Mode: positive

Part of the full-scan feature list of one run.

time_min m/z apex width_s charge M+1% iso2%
17.28 492.442 1.9e1 4 - - -
17.28 555.440 1.9e1 5 - - -
17.28 514.528 1.8e1 6 - - -
17.28 649.632 4.7e1 8 - - -
17.28 385.284 4.0e1 5 - - -
17.28 659.611 3.6e1 4 - - -
17.29 721.497 4.1e1 8 - - -
17.29 419.308 3.6e1 3 - - -
17.29 304.973 2.3e1 5 - - -
17.29 742.701 2.0e1 4 - - -
17.29 541.442 1.9e1 6 - - -
17.30 844.632 4.1e1 8 - - -
17.30 528.410 3.1e1 4 - - -
17.30 129.988 2.6e1 19 - - -
17.30 703.399 1.9e1 4 - - -
17.30 791.526 1.8e1 5 - - -
17.31 597.600 4.0e1 8 - - -
17.31 1347.879 3.7e1 4 - - -
17.31 1370.956 2.8e1 4 - - -
17.31 438.386 2.0e1 3 - - -
17.32 647.612 4.7e1 12 - - -
17.32 629.549 4.3e1 4 - - -
17.32 706.490 2.7e1 4 - - -
17.32 506.461 2.3e1 5 - - -
17.33 614.545 4.6e1 4 - - -
17.33 532.460 2.1e1 3 - - -
17.34 408.366 2.4e1 7 - - -
17.34 563.520 4.7e1 5 - - -
17.34 670.625 4.1e1 10 - - -
17.34 445.324 3.5e1 3 - - -
17.34 535.494 3.2e1 6 - - -
17.34 103.958 2.4e1 13 - - -
17.35 553.540 5.0e1 5 - - -
17.35 674.646 4.5e1 5 - - -
17.35 641.560 3.5e1 4 - - -
17.35 510.497 3.5e1 4 - - -
17.35 136.025 1.7e1 3 - - -
17.35 721.733 1.6e1 4 - - -
17.36 615.558 4.2e1 7 - - -
17.36 273.166 3.3e1 5 - - -
17.36 687.625 2.9e1 4 - - -
17.36 129.991 2.6e1 9 - - -
17.36 457.354 1.2e1 5 - - -
17.37 540.547 4.9e1 6 - - -
17.37 413.269 3.9e1 6 - - -
17.37 583.590 3.4e1 9 - - -
17.37 555.564 3.1e1 5 - - -
17.37 265.963 2.7e1 4 - - -
17.37 655.565 2.4e1 3 - - -
17.37 484.492 1.9e1 6 - - -
17.37 440.360 1.8e1 5 - - -
17.38 548.504 5.1e1 14 - - -
17.38 651.642 4.1e1 5 - - -
17.38 537.511 3.8e1 9 - - -
17.38 355.282 2.3e1 6 - - -
17.39 698.628 4.1e1 4 - - -
17.39 640.582 3.8e1 4 - - -
17.39 366.319 2.3e1 7 - - -
17.39 313.232 2.9e1 9 - - -
17.39 691.680 2.7e1 5 - - -
17.39 545.473 2.6e1 8 - - -
17.39 724.634 2.0e1 4 - - -
17.39 124.088 1.2e1 5 - - -
17.40 524.510 5.2e1 20 - - -
17.40 587.514 4.2e1 10 - - -
17.40 613.549 3.9e1 5 - - -
17.40 675.650 3.2e1 12 - - -
17.40 639.643 2.9e1 6 - - -
17.40 498.486 2.6e1 7 - - -
17.40 424.369 2.4e1 5 - - -
17.40 583.485 1.8e1 5 - - -
17.41 686.639 4.4e1 5 - - -
17.41 598.626 3.0e1 5 - - -
17.41 612.527 2.6e1 4 - - -
17.41 304.971 2.2e1 6 - - -
17.41 515.436 1.6e1 3 - - -
17.42 526.522 4.4e1 6 - - -
17.42 535.481 3.5e1 4 - - -
17.42 698.218 2.9e1 5 - - -
17.42 613.535 2.9e1 4 - - -
17.42 494.464 2.4e1 6 - - -
17.43 586.520 4.5e1 6 - - -
17.43 551.528 4.3e1 11 - - -
17.43 643.573 3.8e1 11 - - -
17.43 534.494 3.8e1 10 - - -
17.43 517.434 2.2e1 8 - - -
17.44 642.593 4.8e1 5 - - -
17.44 631.586 4.7e1 5 - - -
17.44 599.517 4.2e1 7 - - -
17.44 685.196 3.8e1 8 - - -
17.44 341.267 2.1e1 6 - - -
17.44 438.383 1.8e1 10 - - -
17.44 393.301 1.7e1 4 - - -
17.44 105.956 1.6e1 11 - - -
17.45 692.683 5.1e1 3 - - -
17.45 445.319 4.1e1 4 - - -
17.45 406.325 4.1e1 3 - - -
17.45 689.649 2.6e1 3 - - -
17.45 226.954 2.1e1 5 - - -
17.45 136.020 1.3e1 5 - - -
17.45 560.505 4.9e1 16 - - -
17.45 521.475 3.1e1 6 - - -
17.45 684.647 2.9e1 2 - - -
17.45 707.676 2.7e1 5 - - -
17.45 713.639 2.0e1 4 - - -
17.46 601.531 4.8e1 4 - - -
17.46 700.644 4.3e1 4 - - -
17.46 510.497 4.1e1 9 - - -
17.46 357.258 3.9e1 3 - - -
17.46 520.488 3.4e1 5 - - -
17.46 443.332 3.0e1 4 - - -
17.46 583.599 2.9e1 9 - - -
17.46 555.566 2.8e1 9 - - -
17.46 506.455 2.5e1 7 - - -
17.46 495.459 1.6e1 2 - - -
17.47 680.670 5.1e1 3 - - -
17.47 574.516 4.5e1 6 - - -
17.47 146.980 3.8e1 4 - - -
17.47 385.292 3.3e1 4 - - -
17.47 742.729 1.2e1 4 - - -
17.48 614.548 5.1e1 4 - - -
17.48 553.540 5.0e1 14 - - -
17.48 704.678 4.9e1 6 - - -
17.48 698.209 4.9e1 6 - - -
17.48 567.555 4.9e1 6 - - -
17.48 721.514 1.9e1 3 - - -
17.48 543.446 1.6e1 6 - - -
17.49 563.520 5.1e1 8 - - -
17.49 617.577 4.7e1 6 - - -
17.49 655.586 2.8e1 8 - - -
17.49 700.208 2.6e1 7 - - -
17.49 733.570 2.5e1 6 - - -
17.49 506.468 2.3e1 9 - - -
17.49 556.447 2.0e1 4 - - -
17.50 611.628 3.7e1 4 - - -
17.50 657.598 3.6e1 9 - - -
17.50 217.106 3.2e1 22 - - -
17.50 689.538 2.5e1 4 - - -
17.50 371.261 1.9e1 3 - - -
17.50 712.217 1.5e1 5 - - -
17.50 617.553 5.2e1 5 - - -
17.50 649.622 5.0e1 4 - - -
17.50 429.309 2.5e1 3 - - -
17.50 391.289 2.2e1 5 - - -
17.50 339.344 2.2e1 5 - - -
17.51 539.528 4.0e1 9 - - -
17.51 730.683 3.7e1 7 - - -
17.51 549.517 3.6e1 12 - - -
17.51 573.508 3.3e1 4 - - -
17.52 570.581 3.6e1 4 - - -
17.52 585.505 3.4e1 5 - - -
17.52 570.467 2.3e1 5 - - -
17.52 790.573 1.3e1 5 - - -
17.53 579.560 5.2e1 14 - - -
17.53 645.598 4.6e1 3 - - -
17.53 641.565 4.4e1 8 - - -
17.53 684.592 4.2e1 6 - - -
17.53 523.487 3.2e1 5 - - -
17.53 112.088 2.3e1 8 - - -
17.53 507.463 2.1e1 5 - - -
17.53 513.521 1.7e1 5 - - -
17.54 658.613 5.2e1 9 - - -
17.54 661.470 4.5e1 5 - - -
17.54 574.529 4.4e1 10 - - -
17.54 481.449 1.3e1 5 - - -
17.55 661.485 4.9e1 8 - - -
17.55 522.493 4.1e1 3 - - -
17.55 663.648 3.8e1 7 - - -
17.55 758.729 1.8e1 5 - - -
17.56 510.488 4.6e1 8 - - -
17.56 500.506 1.4e1 3 - - -
17.56 642.580 4.8e1 4 - - -
17.56 656.604 4.7e1 5 - - -
17.56 102.127 4.1e1 9 - - -
17.56 541.550 2.3e1 4 - - -
17.58 128.143 4.7e1 4 - - -
17.58 508.480 3.3e1 11 - - -
17.58 557.457 2.9e1 11 - - -
17.58 143.151 2.0e1 4 - - -
17.59 581.565 4.8e1 4 - - -
17.59 145.985 4.6e1 10 - - -
17.59 680.682 4.3e1 4 - - -
17.59 764.546 4.2e1 4 - - -
17.59 583.579 3.9e1 4 - - -
17.59 675.651 2.5e1 6 - - -
17.59 415.298 2.0e1 6 - - -
17.59 736.536 1.6e1 4 - - -
17.60 718.680 5.1e1 4 - - -
17.60 616.572 4.9e1 5 - - -
17.60 443.321 4.4e1 4 - - -
17.60 522.483 3.8e1 10 - - -
17.60 677.655 3.6e1 5 - - -
17.60 129.988 3.2e1 19 - - -
17.60 429.325 2.5e1 8 - - -
17.61 313.235 3.4e1 5 - - -
17.61 686.427 2.6e1 4 - - -
17.61 625.521 2.4e1 4 - - -
17.61 530.451 1.9e1 5 - - -
17.61 158.965 5.0e1 6 - - -
17.61 637.641 4.2e1 4 - - -
17.61 362.925 2.6e1 5 - - -
17.61 721.699 2.6e1 6 - - -
17.61 492.444 2.3e1 4 - - -
17.61 505.434 2.2e1 6 - - -
17.61 441.305 2.0e1 3 - - -
17.61 703.526 1.8e1 4 - - -
17.62 265.967 5.3e1 6 - - -
17.62 708.501 4.9e1 4 - - -
17.62 628.562 4.6e1 8 - - -
17.62 573.507 4.1e1 5 - - -
17.62 523.484 3.2e1 7 - - -
17.62 102.092 1.8e1 9 - - -
17.62 504.445 1.7e1 7 - - -
17.63 534.488 5.2e1 3 - - -
17.63 597.615 2.8e1 5 - - -
17.63 687.645 2.7e1 4 - - -
17.63 681.702 2.0e1 4 - - -
17.64 630.590 5.1e1 4 - - -
17.64 586.520 4.2e1 3 - - -
17.64 665.651 3.7e1 9 - - -
17.64 671.626 2.7e1 6 - - -
17.64 577.408 2.1e1 5 - - -
17.64 747.707 1.9e1 4 - - -
17.64 736.749 1.9e1 4 - - -
17.64 401.942 1.7e1 4 - - -
17.65 525.501 2.8e1 6 - - -
17.65 612.523 2.2e1 4 - - -
17.66 565.550 4.4e1 4 - - -
17.66 627.549 3.8e1 3 - - -
17.66 558.493 3.5e1 7 - - -
17.66 520.479 3.4e1 5 - - -
17.66 763.526 2.7e1 3 - - -
17.66 531.458 2.4e1 4 - - -
17.66 528.415 1.8e1 5 - - -
17.67 583.590 3.6e1 9 - - -
17.67 682.639 3.6e1 4 - - -
17.67 515.434 1.7e1 3 - - -
17.67 339.343 1.6e1 6 - - -
17.67 658.607 5.2e1 7 - - -
17.67 666.660 5.0e1 4 - - -
17.67 676.668 4.8e1 4 - - -
17.67 551.529 4.2e1 7 - - -
17.67 546.489 3.5e1 5 - - -
17.67 413.276 3.0e1 5 - - -
17.67 399.307 2.8e1 14 - - -
17.67 493.437 2.2e1 6 - - -
17.67 518.461 1.9e1 5 - - -
17.67 724.656 1.8e1 4 - - -
17.67 135.004 1.7e1 9 - - -
17.68 557.463 2.7e1 5 - - -
17.68 366.325 2.1e1 8 - - -
17.68 541.426 1.6e1 4 - - -
17.68 394.339 1.3e1 2 - - -
17.69 601.535 5.0e1 10 - - -
17.69 574.512 4.5e1 4 - - -
17.69 741.656 1.6e1 6 - - -
17.69 304.971 1.4e1 6 - - -
17.70 656.591 4.9e1 8 - - -
17.70 649.626 4.9e1 4 - - -
17.70 661.618 4.4e1 3 - - -
17.70 719.541 4.1e1 7 - - -
17.70 751.518 3.7e1 4 - - -
17.70 685.442 3.6e1 5 - - -
17.70 519.450 2.7e1 3 - - -
17.70 492.451 2.6e1 3 - - -
17.70 273.167 2.1e1 7 - - -
17.70 491.425 1.7e1 5 - - -
17.70 770.692 1.6e1 5 - - -
17.70 322.290 9.1e0 2 - - -
17.71 600.519 4.0e1 5 - - -
17.71 627.542 3.8e1 4 - - -
17.71 507.456 2.7e1 6 - - -
17.72 714.649 4.4e1 6 - - -
17.72 629.562 4.1e1 6 - - -
17.72 569.577 2.7e1 11 - - -
17.72 424.356 2.0e1 5 - - -
17.72 732.578 1.8e1 4 - - -
17.72 628.563 5.3e1 6 - - -
17.72 676.654 5.2e1 7 - - -
17.72 615.549 4.9e1 14 - - -
17.72 561.509 4.6e1 7 - - -
17.72 649.633 4.5e1 6 - - -
17.72 534.496 4.5e1 6 - - -
17.72 694.686 4.4e1 6 - - -
17.72 573.498 4.1e1 4 - - -
17.72 708.506 3.9e1 5 - - -
17.72 473.360 2.7e1 6 - - -
17.72 639.668 2.6e1 6 - - -
17.72 764.535 2.4e1 5 - - -
17.72 722.714 2.4e1 4 - - -
17.73 635.626 4.6e1 5 - - -
17.73 357.255 3.6e1 6 - - -
17.73 559.481 3.6e1 5 - - -
17.73 512.507 3.3e1 7 - - -
17.73 570.588 3.0e1 4 - - -
17.74 551.519 5.0e1 5 - - -
17.74 549.504 4.7e1 5 - - -
17.74 613.536 3.6e1 4 - - -
17.74 720.725 2.6e1 4 - - -
17.74 543.450 2.3e1 3 - - -
17.74 742.704 2.3e1 3 - - -
17.74 527.538 1.7e1 5 - - -
17.74 652.537 1.6e1 4 - - -
17.75 694.492 4.5e1 7 - - -
17.75 535.493 4.1e1 6 - - -
17.75 673.617 3.0e1 4 - - -
17.75 313.234 2.7e1 6 - - -
17.76 672.629 5.1e1 4 - - -
17.76 535.484 4.2e1 5 - - -
17.76 647.614 3.9e1 3 - - -
17.76 663.642 3.6e1 6 - - -
17.76 484.388 2.5e1 6 - - -
17.76 505.442 2.4e1 6 - - -
17.76 503.434 1.9e1 4 - - -
17.76 410.350 1.7e1 5 - - -
17.76 173.078 1.2e1 3 - - -
17.77 524.504 5.0e1 4 - - -
17.77 611.624 3.6e1 3 - - -
17.77 734.731 3.1e1 4 - - -
17.77 528.422 2.6e1 6 - - -
17.77 555.454 1.8e1 4 - - -
17.77 487.358 1.7e1 4 - - -
17.78 526.524 5.3e1 7 - - -
17.78 655.582 3.4e1 2 - - -
17.78 541.544 3.0e1 5 - - -
17.78 406.329 3.0e1 11 - - -
17.78 528.542 2.0e1 6 - - -
17.78 542.556 2.5e1 5 - - -
17.78 491.432 1.5e1 4 - - -
17.79 652.658 5.1e1 7 - - -
17.79 629.573 4.5e1 3 - - -
17.79 487.811 4.4e1 3 - - -
17.83 224.989 3.6e1 4 - - -
17.83 492.798 3.2e1 5 - - -
17.83 504.715 2.8e1 3 - - -
17.83 180.958 3.2e1 4 - - -
17.83 124.957 2.8e1 4 - - -
17.84 159.970 4.4e1 4 - - -
17.84 130.010 2.3e1 4 - - -
17.85 342.808 3.8e1 4 - - -
17.86 126.965 3.5e1 4 - - -
17.87 245.862 4.1e1 4 - - -
17.87 126.968 3.3e1 5 - - -
17.88 178.991 2.2e1 6 - - -
17.88 215.897 1.9e1 5 - - -
17.88 501.674 8.0e0 3 - - -
17.88 396.740 4.6e1 5 - - -
17.88 412.742 2.4e1 4 - - -
17.88 212.888 2.3e1 4 - - -
17.88 139.927 2.0e1 5 - - -
17.88 170.969 1.0e1 4 - - -
17.89 133.930 4.6e1 4 - - -
17.89 174.957 4.6e1 3 - - -
17.89 124.963 2.1e1 4 - - -
17.89 558.691 8.3e0 5 - - -
17.90 486.675 1.2e1 2 - - -
17.90 644.610 7.1e0 3 - - -
17.91 320.873 3.7e1 3 - - -
17.91 201.975 3.6e1 4 - - -
17.91 313.904 9.1e0 4 - - -
17.92 149.953 4.5e1 5 - - -
17.92 291.861 2.0e1 3 - - -
17.92 492.716 1.4e1 5 - - -
17.93 434.713 2.4e1 5 - - -
17.93 387.813 1.2e1 3 - - -
17.94 110.520 3.5e1 11 - - -
17.94 420.791 2.9e1 6 - - -
17.94 108.963 1.6e1 2 - - -
17.94 229.856 7.6e0 4 - - -
17.94 156.965 4.1e1 6 - - -
17.94 299.904 3.5e1 5 - - -
17.96 156.970 5.2e1 13 - - -
17.96 100.506 2.7e1 7 - - -
17.96 300.898 2.4e1 3 - - -
17.96 134.476 6.3e0 3 - - -
17.97 201.006 2.3e1 6 - - -
17.97 127.455 1.9e1 11 - - -
17.97 206.433 1.2e1 5 - - -
17.98 145.930 4.6e1 5 - - -
17.99 480.720 2.1e1 5 - - -
17.99 361.788 1.4e1 4 - - -
17.99 436.725 7.3e0 5 - - -
17.99 149.957 5.0e1 4 - - -
17.99 304.890 4.3e1 8 - - -
17.99 494.806 3.8e1 5 - - -
17.99 144.984 3.3e1 8 - - -
17.99 140.998 1.5e1 3 - - -
17.99 206.927 7.7e0 5 - - -
18.00 146.978 2.4e1 4 - - -
18.00 406.789 2.2e1 6 - - -
18.00 359.807 1.5e1 4 - - -
18.00 125.474 1.2e1 5 - - -
18.00 418.791 6.3e0 4 - - -
18.01 260.879 3.3e1 5 - - -
18.01 176.973 1.8e1 7 - - -
18.01 102.012 1.8e1 5 - - -
18.01 288.888 1.5e1 4 - - -
18.01 273.883 1.3e1 3 - - -
18.02 151.951 1.6e1 7 - - -
18.02 223.994 1.1e1 3 - - -
